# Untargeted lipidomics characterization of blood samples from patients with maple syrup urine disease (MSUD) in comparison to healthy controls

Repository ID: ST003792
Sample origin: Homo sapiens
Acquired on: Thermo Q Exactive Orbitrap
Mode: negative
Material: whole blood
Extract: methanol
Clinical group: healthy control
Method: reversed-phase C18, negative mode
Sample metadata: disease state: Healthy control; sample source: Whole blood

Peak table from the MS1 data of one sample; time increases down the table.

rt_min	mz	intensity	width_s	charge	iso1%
4.74	215.0047	2.0e4	2	-	-
4.74	373.0112	1.8e4	2	-	-
4.74	321.0340	1.8e4	2	-	-
4.74	320.9719	1.8e4	2	-	-
4.74	444.9856	1.7e4	2	-	-
4.74	427.0193	1.5e4	2	-	-
4.74	167.0316	1.3e4	2	-	-
4.74	345.0526	1.3e4	2	-	-
4.74	322.9683	1.2e4	2	-	-
4.74	461.1166	1.1e4	11	-	-
4.74	269.1397	1.0e4	4	-	-
4.75	329.2887	2.2e5	6	1	19
4.75	200.9447	1.1e5	2	-	-
4.75	282.9485	6.4e4	2	-	-
4.75	238.8917	4.2e4	4	-	-
4.75	347.0035	3.1e4	9	-	-
4.75	178.9625	2.8e4	2	-	-
4.75	306.0770	2.5e4	4	-	-
4.75	298.9229	2.3e4	2	-	-
4.75	260.8739	2.1e4	2	-	-
4.75	176.9833	2.0e4	2	-	-
4.75	364.9518	1.9e4	2	-	-
4.75	369.9833	1.7e4	3	-	-
4.76	161.0994	6.7e4	5	-	-
4.76	142.9430	1.1e4	7	-	-
4.77	203.0921	5.0e4	8	-	-
4.77	219.0872	2.5e4	30	-	-
4.77	161.0810	1.8e4	8	-	-
4.77	189.0763	1.7e4	18	-	-
4.77	247.1188	1.3e4	3	-	-
4.77	651.5212	1.1e4	8	-	-
4.77	766.5394	9.0e3	3	-	-
4.77	283.1918	8.6e3	10	-	-
4.77	285.2075	8.4e3	12	-	-
4.77	220.0830	6.9e3	9	-	-
4.78	165.0184	5.2e4	5	-	-
4.78	198.8966	3.5e4	4	-	-
4.78	196.9009	3.4e4	4	-	-
4.78	131.0337	3.4e4	14	-	-
4.78	217.0713	2.0e4	5	-	-
4.78	203.0556	2.0e4	10	-	-
4.78	175.0605	1.9e4	9	-	-
4.78	247.0826	1.7e4	6	-	-
4.78	139.0220	1.7e4	3	-	-
4.78	205.0714	1.7e4	4	-	-
4.78	248.0802	1.0e4	5	-	-
4.78	147.0652	8.3e3	3	-	-
4.78	283.1555	6.7e3	5	-	-
4.79	189.0399	1.1e4	6	-	-
4.79	426.9617	6.8e3	4	-	-
4.79	482.2549	5.1e4	5	2	53
4.79	276.8749	2.6e4	3	-	-
4.79	471.2626	2.2e4	5	2	61
4.79	1397.8885	2.0e4	8	-	-
4.79	200.8923	1.5e4	4	-	-
4.79	965.5166	1.4e4	5	-	-
4.79	457.2467	1.3e4	4	-	-
4.79	378.2418	1.2e4	6	-	-
4.79	177.0396	1.1e4	10	-	-
4.79	1369.8574	8.2e3	5	-	-
4.79	674.4854	7.3e3	5	-	-
4.80	470.2551	2.6e4	3	-	-
4.80	522.2381	2.1e4	5	2	52
4.80	717.5282	1.6e4	5	-	-
4.80	835.5337	1.2e4	7	-	-
4.80	195.1385	1.2e4	12	-	-
4.80	474.2217	7.0e3	5	-	-
4.81	411.0242	1.2e4	10	-	-
4.81	699.4974	9.8e3	7	-	-
4.81	306.9096	6.6e3	3	-	-
4.81	365.3427	6.2e3	5	-	-
4.82	1398.8915	1.5e4	7	1	51
4.82	344.9587	1.1e4	9	-	-
4.82	701.5125	1.1e4	9	-	-
4.82	434.9490	9.3e3	7	-	-
4.82	702.5163	8.4e3	3	-	-
4.82	1395.8723	8.4e3	7	1	108
4.82	186.1210	7.2e3	12	-	-
4.82	314.0788	7.1e3	3	-	-
4.82	612.1480	7.1e3	4	-	-
4.82	201.9280	6.8e3	13	-	-
4.82	788.5459	7.5e4	6	1	52
4.82	247.0176	2.8e4	10	-	-
4.82	838.5608	2.5e4	6	1	55
4.82	673.4823	1.9e4	6	-	-
4.82	762.5315	1.7e4	6	-	-
4.82	283.2480	1.1e4	7	-	-
4.82	282.2447	9.7e3	13	-	-
4.82	279.2172	8.8e3	12	-	-
4.82	344.9951	8.8e3	5	-	-
4.82	162.0551	8.7e3	11	-	-
4.82	272.2315	7.4e3	7	-	-
4.82	281.2325	6.8e3	5	-	-
4.82	315.0757	6.2e3	3	-	-
4.83	836.5451	2.5e4	6	1	54
4.83	786.5304	2.3e4	5	1	43
4.83	834.5298	2.3e4	6	-	-
4.83	329.0210	1.7e4	9	-	-
4.83	492.9911	8.9e3	3	-	-
4.83	144.0266	6.2e3	3	-	-
4.83	271.1554	5.9e3	6	-	-
4.84	810.5302	1.5e5	6	1	52
4.84	281.2416	2.8e4	9	-	-
4.84	247.0541	9.9e3	9	-	-
4.84	283.2797	9.5e3	13	-	-
4.84	255.2510	8.9e3	6	-	-
4.84	368.9198	8.6e3	9	-	-
4.84	271.2870	5.5e3	2	-	-
4.84	262.9918	1.1e4	9	-	-
4.84	842.5188	1.1e4	6	-	-
4.84	352.9822	1.1e4	7	-	-
4.84	278.2210	9.6e3	13	-	-
4.84	763.5338	9.5e3	4	-	-
4.84	197.0482	9.3e3	11	-	-
4.84	251.2017	8.7e3	13	-	-
4.84	286.9165	8.5e3	8	-	-
4.84	858.5155	8.3e3	5	-	-
4.84	286.9531	7.2e3	3	-	-
4.84	439.3071	5.0e3	2	-	-
4.84	134.8961	5.0e3	2	-	-
4.85	283.2575	3.2e4	4	-	-
4.85	671.4668	9.4e3	6	-	-
4.85	524.2992	9.0e3	5	-	-
4.85	319.2282	8.0e3	8	-	-
4.85	225.1354	7.3e3	7	-	-
4.85	174.0552	6.5e3	5	-	-
4.85	400.8683	5.5e3	4	-	-
4.85	355.2859	5.3e3	2	-	-
4.86	234.1580	7.3e3	6	-	-
4.86	334.8967	6.7e3	7	-	-
4.86	142.0554	6.4e3	5	-	-
4.86	298.9320	6.0e3	6	-	-
4.86	153.0547	5.3e3	6	-	-
4.86	310.8780	4.9e3	3	-	-
4.86	180.0658	6.4e3	8	-	-
4.86	249.1496	6.3e3	6	-	-
4.86	299.0265	5.8e3	4	-	-
4.86	239.1652	5.3e3	2	-	-
4.87	144.0736	7.9e3	3	-	-
4.87	438.2946	7.2e3	9	-	-
4.87	226.1447	6.2e3	7	-	-
4.87	241.2108	4.5e3	5	-	-
4.88	368.9561	6.2e3	3	-	-
4.88	156.9866	4.4e3	2	-	-
4.88	141.0889	1.0e4	13	-	-
4.88	141.0214	8.9e3	4	-	-
4.88	161.9343	5.6e3	5	-	-
4.89	225.1357	7.9e3	6	-	-
4.89	207.0506	7.2e3	4	-	-
4.89	228.9317	4.7e3	3	-	-
4.89	241.2237	4.3e3	3	-	-
4.90	147.0440	6.9e3	6	-	-
4.90	260.9759	5.8e3	7	-	-
4.90	270.9791	7.5e3	6	-	-
4.90	140.0341	6.6e3	10	-	-
4.90	301.1296	5.7e3	4	-	-
4.91	745.1389	6.5e3	6	-	-
4.91	281.2648	6.0e3	10	-	-
4.91	239.1651	5.2e3	3	-	-
4.91	139.0389	4.7e3	5	-	-
4.92	229.1808	7.5e3	6	-	-
4.93	207.1022	5.4e3	4	-	-
4.93	134.8961	5.0e3	3	-	-
4.94	348.9988	6.9e3	5	-	-
4.94	180.9227	6.5e3	7	-	-
4.94	172.8889	4.4e3	4	-	-
4.94	179.0705	6.4e3	10	-	-
4.94	308.1617	6.0e3	2	-	-
4.94	299.1501	5.9e3	3	-	-
4.94	199.1447	5.2e3	7	-	-
4.94	285.1348	4.7e3	5	-	-
4.95	348.0433	7.9e3	3	-	-
4.95	186.1129	7.7e3	4	-	-
4.96	180.8588	5.8e3	4	-	-
4.96	177.0912	5.5e3	5	-	-
